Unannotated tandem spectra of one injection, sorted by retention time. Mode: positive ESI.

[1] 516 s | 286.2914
ProductMz,height %
87.9876,39
133.0693,47
149.1323,48
173.0630,42
177.8445,49
179.0647,39
201.0470,45
202.8938,42
217.2028,44
220.9312,100
228.9511,38
232.0909,41
237.9016,39
239.1371,41
244.7738,38
247.1426,48
274.1861,45
284.2990,85

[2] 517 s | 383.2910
ProductMz,height %
111.1152,43
116.0595,30
135.1179,29
137.0936,28
149.0910,30
163.1155,31
243.1638,31
255.2101,56
258.1432,30
282.1584,30
323.2740,30
336.1560,28
336.7620,28
341.6880,34
341.9786,31
363.1819,38
365.3177,100
381.2932,28

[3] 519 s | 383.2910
ProductMz,height %
160.1198,32
173.1281,43
177.1270,44
188.1481,34
201.1256,61
204.1795,29
218.0772,34
219.1777,29
221.9677,34
231.1736,30
265.0756,29
271.2018,68
313.2186,38
318.0071,37
365.3192,100
372.6970,40
381.3096,40
381.3717,30

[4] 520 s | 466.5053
ProductMz,height %
191.1349,68
197.9293,70
210.1135,64
215.1802,59
239.2347,58
281.1720,59
290.7253,100
303.7551,60
305.0119,62
313.1670,71
313.1987,74
327.9234,58
336.3262,59
351.2953,70
364.2887,59
423.3010,58
463.2745,68
463.3309,58

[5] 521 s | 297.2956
ProductMz,height %
97.0988,9
103.0760,10
109.1046,11
111.1164,17
123.1135,10
125.1328,24
133.0596,10
158.9658,26
221.1676,10
221.2255,11
239.2348,45
240.1991,12
240.2440,14
241.7715,11
257.2460,100
258.2492,19
275.2567,24
282.8998,9

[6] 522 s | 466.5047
ProductMz,height %
130.0428,98
157.1201,77
180.0648,74
208.1115,89
242.2802,82
270.3150,88
279.1679,100
294.2796,77
338.7003,86
361.1936,89
383.2209,84
385.1947,81
390.0883,88
401.2991,74
423.2863,77
423.3272,74
447.4122,72
464.3280,77

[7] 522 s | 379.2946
ProductMz,height %
119.0825,36
155.0987,37
157.1044,70
160.1176,48
161.1366,41
173.1311,36
225.1609,50
295.1915,100
295.2369,39
301.2163,37
313.2087,62
314.2186,37
321.1207,37
331.2132,53
354.1820,38
362.3329,57
377.0982,37
377.3145,53

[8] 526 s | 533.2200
ProductMz,height %
119.0838,18
135.0834,15
313.2320,16
429.0011,18
459.2475,18
471.1870,20
471.2512,19
476.2550,15
486.2190,18
487.3365,15
500.2167,37
501.2238,23
505.2614,15
506.2622,22
515.2444,100
516.2473,47
517.2604,15
518.2328,18

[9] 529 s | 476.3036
ProductMz,height %
157.1003,42
180.0916,54
201.0219,44
228.1090,44
264.2477,39
310.6766,42
313.2037,52
335.2156,58
352.7980,43
407.6786,39
416.3021,100
423.1679,44
429.2729,43
434.3178,49
444.3618,53
445.3230,39
474.3160,95
474.3488,40

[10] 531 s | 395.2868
ProductMz,height %
151.0780,28
182.9847,32
202.1828,29
202.8685,34
215.0381,31
250.1647,28
267.0500,31
286.3053,29
294.0647,47
300.1394,28
313.1719,36
314.1729,30
332.1874,31
336.0103,31
351.2820,36
363.1328,39
392.3045,29
393.2986,100

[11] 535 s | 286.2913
ProductMz,height %
107.0711,11
110.9732,10
133.0967,13
154.9598,10
159.1093,12
172.2027,10
175.1715,10
203.0780,11
216.1013,12
220.1425,11
220.9340,11
230.0302,14
233.7484,12
233.9006,10
241.2032,11
244.1421,11
269.2949,12
284.2925,100

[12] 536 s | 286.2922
ProductMz,height %
100.0730,6
122.0630,6
126.0995,5
148.9818,6
154.0300,6
167.9081,8
172.0071,7
200.8751,6
213.1658,8
220.9372,9
221.1271,7
222.8676,6
244.1486,7
249.1523,6
268.2989,6
269.2998,6
283.9531,7
284.2935,100

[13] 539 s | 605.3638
ProductMz,height %
98.1002,43
155.0816,41
169.0837,41
187.1023,41
200.8783,44
265.1763,50
296.0752,38
297.0038,37
305.9006,40
307.1793,60
385.2188,43
388.1655,38
456.1688,38
538.3077,38
545.3826,100
546.3888,67
588.4245,39
603.4045,68

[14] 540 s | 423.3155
ProductMz,height %
131.0890,63
154.9751,63
182.1191,52
187.0451,48
205.1968,52
223.1324,55
226.9476,56
254.0706,65
280.2601,51
288.9272,57
293.2092,52
304.3294,48
313.2032,50
341.2327,48
382.3184,51
405.3599,55
421.2220,100
421.3139,54

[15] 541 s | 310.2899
ProductMz,height %
95.0858,30
100.0745,20
109.1020,36
121.1020,17
125.1338,21
128.1080,20
139.1089,19
149.1348,19
163.1482,18
184.1712,24
205.1895,16
226.2155,17
254.2433,26
268.2589,18
275.2747,62
276.2747,25
293.2842,100
294.2882,37

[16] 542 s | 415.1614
ProductMz,height %
116.0535,42
154.0673,12
172.1152,100
173.1152,26
174.1105,14
245.0797,13
251.1965,11
270.2370,15
300.1379,12
301.1474,21
303.1745,13
371.1780,12
377.1802,12
395.3396,12
406.3903,13
412.3372,11
413.2934,18
413.3381,27

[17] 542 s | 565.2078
ProductMz,height %
226.9566,45
420.2345,44
430.9078,45
464.2343,54
477.2739,45
478.1974,44
489.2265,46
493.2171,53
493.2595,89
494.2535,42
503.2423,100
504.2498,54
521.2536,82
537.2510,57
538.2408,57
562.8159,39
563.3566,46
563.4125,42

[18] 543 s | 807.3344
ProductMz,height %
116.0513,9
172.1170,16
178.0600,11
209.1381,10
226.9596,9
242.1723,10
243.9327,11
270.1127,12
277.1738,10
334.0948,10
415.1859,100
416.1911,40
417.1827,16
518.3291,9
528.3033,9
671.1463,9
693.9223,9
740.3653,10

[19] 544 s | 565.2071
ProductMz,height %
135.0511,64
226.9541,82
235.1325,72
294.1744,45
362.9247,72
395.2139,100
430.9150,42
452.2204,75
464.2202,43
466.5299,43
492.2060,49
493.2588,82
503.2494,62
521.2488,66
537.2462,46
562.8593,47
563.3513,67
563.3961,71

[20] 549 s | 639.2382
ProductMz,height %
422.2481,64
452.2128,71
465.2249,80
466.2326,66
491.2119,68
493.2093,69
503.2418,82
504.2434,84
507.2678,100
508.2745,55
535.2672,96
536.2719,65
537.2431,53
552.2736,71
553.2701,87
579.2586,65
580.2606,93
637.3925,82

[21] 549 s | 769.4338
ProductMz,height %
135.9406,29
226.9532,100
272.1737,28
299.1648,30
332.1913,28
343.1246,28
362.9260,62
382.2015,30
430.9051,39
431.2794,31
438.2294,28
459.3362,29
498.8997,55
504.2672,35
508.3240,35
529.1357,32
561.2681,46
767.4735,64

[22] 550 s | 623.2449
ProductMz,height %
407.2157,17
423.2397,22
476.2176,22
502.2017,17
503.2418,25
504.2532,25
517.2765,20
535.2732,44
536.2745,26
537.2620,21
545.2540,100
546.2581,35
564.2749,18
565.2823,21
573.2493,48
574.2496,53
605.2719,36
606.2742,18

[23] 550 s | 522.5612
ProductMz,height %
163.1183,62
166.1312,65
248.2236,68
293.1443,62
303.0599,65
341.1737,73
351.2785,77
353.1459,77
373.2019,66
380.2044,63
385.1327,76
388.8792,100
427.8437,61
464.1426,62
488.3344,90
494.9087,61
503.3292,62
519.3411,100

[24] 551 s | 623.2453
ProductMz,height %
475.2138,24
476.2179,26
477.2280,21
499.2100,22
500.2199,20
503.2450,39
504.2478,19
535.2704,63
536.2700,34
545.2529,100
546.2558,59
563.2672,22
564.2700,62
573.2526,75
574.2469,24
591.2594,27
605.2753,60
606.2825,24

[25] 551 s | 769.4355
ProductMz,height %
193.0451,41
226.9475,69
227.0590,40
253.1236,43
255.1190,50
272.1170,47
276.1846,40
299.1566,42
307.1695,44
325.2433,42
335.2313,39
383.2887,42
387.2495,38
430.9196,100
498.9015,58
566.8869,61
708.2716,39
735.4205,41

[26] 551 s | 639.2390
ProductMz,height %
111.0807,33
227.1820,31
283.0963,33
422.2423,47
448.2647,61
451.2010,42
465.2198,50
466.2390,47
503.2274,43
521.2493,31
535.2673,100
552.2711,96
553.2799,33
602.4398,33
621.2662,38
635.0330,32
635.9009,33
637.4223,38

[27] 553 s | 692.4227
ProductMz,height %
153.0739,65
173.1347,92
187.0593,65
189.0816,64
191.0734,57
203.0764,61
239.0984,60
257.1129,63
277.1713,63
286.1417,59
287.1558,67
380.1631,59
387.0071,61
417.2482,100
430.9133,72
477.2835,77
632.3837,100
689.8207,80

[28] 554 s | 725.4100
ProductMz,height %
107.9797,66
173.0639,65
185.1047,77
204.1155,69
226.9440,93
230.0798,69
247.1814,68
273.1476,65
315.2262,70
317.2114,65
403.2427,100
416.2348,89
461.1265,75
603.3978,68
678.8205,65
695.4399,80
721.2481,69
721.5154,70

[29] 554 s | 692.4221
ProductMz,height %
151.1325,34
226.9500,33
231.0800,29
263.1241,28
288.9389,31
326.0874,28
339.2441,31
381.2851,31
417.2621,100
477.2762,38
490.7576,28
492.2312,34
545.8568,30
560.8740,28
626.3226,29
632.3593,55
633.3615,38
689.3082,36

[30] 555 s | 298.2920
ProductMz,height %
128.1689,6
156.1819,7
165.1303,8
183.0070,6
185.0045,7
185.1236,8
194.0225,6
207.0946,7
239.0214,7
239.2399,7
253.1490,7
256.2642,100
257.2659,18
258.2742,5
275.2529,6
296.3260,7

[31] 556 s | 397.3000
ProductMz,height %
105.0816,50
119.0852,81
140.0670,65
159.1177,100
178.9750,46
187.1572,53
189.1307,61
191.1393,46
193.0507,50
219.1380,51
229.0666,48
231.2191,78
235.1147,64
297.2069,49
307.2428,68
313.1625,51
347.8045,50
354.1161,59

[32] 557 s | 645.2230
ProductMz,height %
313.1378,45
482.2115,45
529.2562,34
537.2191,39
539.2050,33
540.2083,48
541.2139,64
557.2506,56
569.2893,33
585.2440,100
586.2497,61
605.2810,68
613.2414,45
614.2474,58
627.2518,41
628.2358,53
640.3599,34
643.4065,36

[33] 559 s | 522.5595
ProductMz,height %
133.0885,62
171.0802,58
180.1379,76
247.1535,71
251.1995,65
252.8739,67
270.2794,70
270.3152,77
271.3187,83
298.3543,65
306.8945,64
325.2438,59
388.8495,61
402.1465,61
405.8344,79
410.7884,71
519.3891,80
520.5792,100

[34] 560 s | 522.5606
ProductMz,height %
83.0111,94
159.1178,100
195.1441,78
243.1341,91
245.1490,94
257.1066,94
269.9534,91
310.1101,94
321.1723,78
347.3152,78
386.2349,76
386.8584,91
390.3616,83
408.0863,76
414.0334,81
479.2756,80
484.7238,87
519.3597,74

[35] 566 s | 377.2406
ProductMz,height %
80.0534,68
111.1184,79
149.0211,74
188.9746,94
231.2159,70
238.8273,79
238.9073,89
260.8916,70
264.0737,70
278.2055,100
295.2510,83
318.2504,100
322.8537,68
334.3111,89
361.3462,83
375.2185,85
375.2465,79
375.2848,57

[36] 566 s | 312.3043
ProductMz,height %
129.0511,74
135.0467,54
153.1303,67
163.0119,50
228.1577,100
253.1393,47
278.8664,47
281.1842,57
292.2938,51
300.1851,59
308.6814,53
310.1901,47
310.3023,49
310.6950,53

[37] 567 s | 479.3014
ProductMz,height %
111.1205,15
140.0703,34
153.0933,15
155.1761,16
167.0536,15
168.0650,100
169.0691,42
306.8791,16
310.1656,18
386.3256,16
402.4210,19
419.3121,49
436.4034,16
439.3100,17
476.2864,17
477.2305,22
477.3368,45
477.3907,26

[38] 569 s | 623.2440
ProductMz,height %
197.1116,21
210.1876,20
231.1497,26
459.2297,35
460.2340,23
486.2032,25
518.2355,20
545.2517,89
546.2586,59
564.2780,27
573.2623,84
574.2498,43
605.2725,21
606.2778,33
620.4142,40
620.5740,20
620.9113,100
621.4152,44

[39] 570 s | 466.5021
ProductMz,height %
116.1458,16
198.1859,14
223.1449,14
235.1331,14
242.2122,62
243.2240,13
270.2431,63
271.2457,24
273.1374,15
310.2325,16
335.2531,13
397.3350,17
414.0737,15
423.3195,18
425.3338,13
449.2810,17
463.2957,24
464.3695,100

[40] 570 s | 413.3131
ProductMz,height %
107.0862,47
109.0598,52
131.0894,49
157.1034,93
159.1152,61
161.0994,60
173.1320,47
194.1001,69
195.0383,56
218.1876,68
241.1861,51
251.1772,47
272.1713,55
312.2688,54
355.1881,48
371.1621,100
395.3330,83
410.4670,48

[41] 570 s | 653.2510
ProductMz,height %
200.9578,38
378.8952,41
422.2391,42
451.2283,37
453.3353,36
465.2316,100
503.2400,71
521.2914,34
549.2842,79
551.2616,42
566.2898,59
567.2921,38
576.2660,43
593.2683,49
620.4092,96
620.9200,51
635.2891,70
651.4330,46

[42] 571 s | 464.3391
ProductMz,height %
156.8464,5
226.2133,11
242.2108,62
242.2831,7
243.2148,11
244.9118,5
270.2417,100
271.2451,12
298.2660,10
298.2898,9
307.2320,6
365.6524,6
423.3220,41
424.3247,17
439.3141,5
441.3376,9
442.3390,5
452.2422,5

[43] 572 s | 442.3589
ProductMz,height %
189.1798,5
199.1702,11
202.1809,5
227.1949,13
242.2105,86
243.2144,19
260.2181,7
270.2410,100
271.2453,31
288.2535,15
289.2533,7
298.2750,11
299.2754,5
324.2855,5
335.1254,5
389.3314,5
399.2496,8
424.3724,5

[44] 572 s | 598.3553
ProductMz,height %
136.0383,37
166.0905,41
183.1306,37
280.0041,55
291.2400,45
347.1699,39
357.1519,52
425.3168,42
464.3672,78
483.2868,58
530.3505,57
534.3267,45
555.2836,41
556.9496,43
564.3426,42
595.3757,94
596.4105,100
596.6187,39

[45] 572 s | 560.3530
ProductMz,height %
147.1129,79
153.0859,75
196.1040,100
209.1336,89
226.9496,79
261.2613,82
275.8340,93
282.3031,77
347.1402,75
353.2625,77
356.9025,84
362.9139,75
421.0919,98
464.3681,82
465.3877,77
480.7920,82
529.3062,95
558.3927,100

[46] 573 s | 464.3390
ProductMz,height %
156.0899,7
161.0691,6
193.1946,5
199.7663,6
241.2757,5
242.2115,100
243.2129,21
270.2428,64
271.2452,21
298.2734,61
299.2750,7
307.2200,7
328.2363,5
389.8308,6
423.3234,27
424.3275,7
441.3340,11
462.7818,6

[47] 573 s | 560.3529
ProductMz,height %
128.0585,35
129.0694,34
173.0927,34
178.9804,37
192.0594,34
209.1415,34
263.1274,35
278.3419,36
346.1774,38
356.9004,37
365.7404,44
395.1452,37
440.3748,35
461.3488,35
488.0238,35
524.3555,48
557.3846,100
558.3798,40

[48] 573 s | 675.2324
ProductMz,height %
179.1456,20
179.1828,20
236.1504,20
256.2233,22
465.2037,22
501.2414,31
513.2325,21
529.2531,53
533.2470,36
555.2451,32
566.2899,27
584.2356,96
587.2582,54
588.2704,100
590.2861,21
601.2410,29
615.2477,21
644.2488,25

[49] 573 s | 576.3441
ProductMz,height %
105.1081,56
109.0993,65
136.0524,50
137.0593,45
193.1946,45
226.9512,53
250.0934,52
253.0984,44
267.1649,49
319.0430,53
515.3671,45
552.2872,45
555.2891,47
565.3997,62
566.4177,100
573.3897,63
573.8474,53
574.4468,64

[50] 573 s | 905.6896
ProductMz,height %
91.9250,10
106.9524,7
226.9505,17
228.9492,7
251.1519,7
298.2747,11
362.9265,8
384.0569,7
399.0036,9
464.3714,100
465.3696,33
466.3652,8
468.7989,8
486.8507,7
543.2516,7
624.2029,7
699.3604,8
817.4546,7

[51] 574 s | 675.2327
ProductMz,height %
226.9501,16
403.2517,16
464.3705,21
529.2535,42
555.2364,17
565.2800,45
573.2463,32
583.2308,17
584.2373,39
585.2371,25
587.2626,100
588.2647,49
603.2747,16
615.2548,20
643.2550,26
644.2463,16
671.4597,22
672.4208,20

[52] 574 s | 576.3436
ProductMz,height %
144.0683,48
149.0988,43
187.1488,50
230.0794,44
231.1432,48
249.1498,50
323.2470,48
324.8626,48
340.0725,44
435.2608,47
442.8698,82
541.3508,48
565.8894,45
566.3866,49
573.3959,45
573.4446,100
573.8987,55
574.4052,81

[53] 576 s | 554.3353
ProductMz,height %
115.0543,57
143.1095,49
164.0675,49
211.1459,55
241.1824,67
243.1520,55
250.1085,53
275.1433,57
353.3145,51
375.0884,51
418.8648,55
464.3445,51
508.3783,78
547.8892,52
550.2953,53
551.3457,100
551.6307,51
552.4166,74

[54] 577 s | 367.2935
ProductMz,height %
133.1019,84
157.0982,65
173.1343,62
184.9072,65
213.1496,100
252.9683,84
270.0444,79
301.1927,95
315.1904,79
327.6916,81
329.2317,95
331.3438,91
335.2876,65
335.3586,97
364.8119,62
365.1389,72

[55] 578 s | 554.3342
ProductMz,height %
123.0393,59
139.0372,67
145.0229,60
152.1100,62
153.0515,63
226.0763,67
226.9449,63
282.0323,73
283.2568,62
304.1805,60
310.2636,64
317.1791,84
348.1049,59
529.3299,69
534.5843,75
536.2789,78
540.8879,67
551.3520,100

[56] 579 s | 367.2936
ProductMz,height %
109.1053,70
135.0559,62
158.9669,68
160.9678,53
184.8893,52
185.0177,70
194.1996,60
198.1379,56
215.1817,52
223.1713,73
249.2628,56
307.1935,54
331.1517,53
335.2951,61
347.2142,75
365.1325,84
365.1881,62
365.2756,100

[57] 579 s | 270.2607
ProductMz,height %
96.0494,83
98.9734,70
123.1143,74
140.9585,98
166.9198,92
191.0537,70
221.8592,100
235.2059,74
238.0805,76
268.1216,89
268.2569,85

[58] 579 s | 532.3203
ProductMz,height %
149.0162,25
211.1634,24
211.2010,24
226.9475,100
269.9102,24
292.1099,24
306.2038,24
308.8840,34
329.0582,25
367.3185,25
384.3370,31
464.3696,63
497.3208,26
501.3853,25
512.4159,31
514.9055,34
530.3760,41
530.5508,27

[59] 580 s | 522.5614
ProductMz,height %
101.0613,39
161.1272,46
166.0932,49
184.8948,43
185.1453,41
207.1347,45
228.2181,45
287.0848,39
308.2867,42
314.0930,43
320.8636,65
331.2319,57
373.2147,48
388.2528,42
417.3805,41
420.8638,40
519.2642,41
520.5779,100

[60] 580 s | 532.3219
ProductMz,height %
147.0793,40
177.1243,40
200.9578,39
203.0990,41
226.9556,46
230.9318,52
298.1718,48
298.2784,50
298.3024,49
321.2363,42
336.2525,52
395.2271,44
457.2885,40
510.1849,47
521.8689,77
521.9658,45
529.2885,47
529.3693,100

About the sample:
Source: Cyanobacteria
MS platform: maXis
Preparation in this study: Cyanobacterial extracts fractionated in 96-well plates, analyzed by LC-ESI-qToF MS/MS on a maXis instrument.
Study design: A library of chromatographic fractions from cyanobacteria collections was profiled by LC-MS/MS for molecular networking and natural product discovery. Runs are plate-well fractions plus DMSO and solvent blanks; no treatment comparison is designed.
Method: LC-ESI-qToF MS/MS, maXis
Study: Cyanobacteria
